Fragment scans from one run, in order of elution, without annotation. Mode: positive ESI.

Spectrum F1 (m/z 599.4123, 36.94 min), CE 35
# M/Z	I(rel)
221.1562	999
581.4206	410
391.3788	367
507.2638	365
427.4037	215
419.3402	159
247.1278	151
299.1461	122
203.1145	111
211.1781	80
207.1352	65
563.4469	63
453.3991	62
373.2454	61

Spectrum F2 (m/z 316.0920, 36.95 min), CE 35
# M/Z	I(rel)
261.0571	999
273.0604	907
288.2479	671
301.3510	389
255.8957	296
279.0702	244
307.9673	214
146.9922	172
289.2798	160
133.1433	160
312.0400	140
275.1152	132
249.9844	130
189.0302	129

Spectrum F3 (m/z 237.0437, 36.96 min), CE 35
# M/Z	I(rel)
86.0908	999
87.0754	731
167.1676	45
151.1216	40

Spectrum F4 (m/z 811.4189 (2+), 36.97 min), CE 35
# M/Z	I(rel)
737.0062	999
736.3282	904
679.8140	456
680.5402	402
788.0715	264
1164.5647	258
722.5970	197
666.0850	162
1165.5765	150
793.1557	131
1065.5148	124
1221.6624	103
789.0939	92
801.9863	70

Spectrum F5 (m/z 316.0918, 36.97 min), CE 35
# M/Z	I(rel)
298.1693	999
260.9880	595
280.2495	339
272.8610	212
279.1506	210
297.0367	170
242.2865	118
308.2656	117
268.1633	106
306.0853	88
288.7881	81
290.0284	75
181.1528	64
301.0143	60

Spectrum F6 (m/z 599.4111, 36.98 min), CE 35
# M/Z	I(rel)
221.1587	999
581.3871	461
391.3122	394
507.3089	376
427.3593	247
299.2425	188
419.2427	132
203.2393	107
373.2763	87
365.3280	83
247.2574	81
327.2350	77
563.3887	76
287.3577	72

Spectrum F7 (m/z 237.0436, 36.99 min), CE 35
# M/Z	I(rel)
86.0748	999
87.0914	654
166.1367	287
167.2044	41

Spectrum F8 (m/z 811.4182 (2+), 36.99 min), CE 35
# M/Z	I(rel)
737.1226	999
736.3004	855
680.4968	422
679.7833	375
788.1035	243
1164.5408	241
666.0601	168
1165.5820	142
723.0214	126
1221.5283	112
1065.5275	89
793.1711	88
801.6669	87
722.3067	85

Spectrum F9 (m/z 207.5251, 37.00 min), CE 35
# M/Z	I(rel)
191.0361	999
151.0854	309
192.1597	260
193.0168	193
133.1135	145
145.1333	105
89.1151	104
194.0491	47
189.2193	31

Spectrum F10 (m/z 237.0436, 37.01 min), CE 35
# M/Z	I(rel)
87.1228	999
166.1073	429
167.1327	115
151.0275	28

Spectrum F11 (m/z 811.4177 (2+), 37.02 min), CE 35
# M/Z	I(rel)
736.5557	999
679.8106	303
680.5676	288
737.5195	203
788.0803	167
1164.5151	159
722.6357	132
666.0781	119
1165.5242	92
1065.5386	84
793.1704	74
1221.5487	61
1222.4844	55
994.4144	48

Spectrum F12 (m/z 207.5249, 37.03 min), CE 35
# M/Z	I(rel)
191.0025	999
151.0711	329
192.0642	255
192.9989	204
145.0830	106
198.8441	50
193.9903	36
179.1291	31
189.1220	28

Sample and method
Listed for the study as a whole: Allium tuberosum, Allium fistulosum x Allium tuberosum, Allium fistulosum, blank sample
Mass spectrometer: LTQ-FT (Thermo Fisher Scientific)
Sample: tissue: leaf; cultivar: Nakamidori; organism: Allium fistulosum x Allium tuberosum
Dataset: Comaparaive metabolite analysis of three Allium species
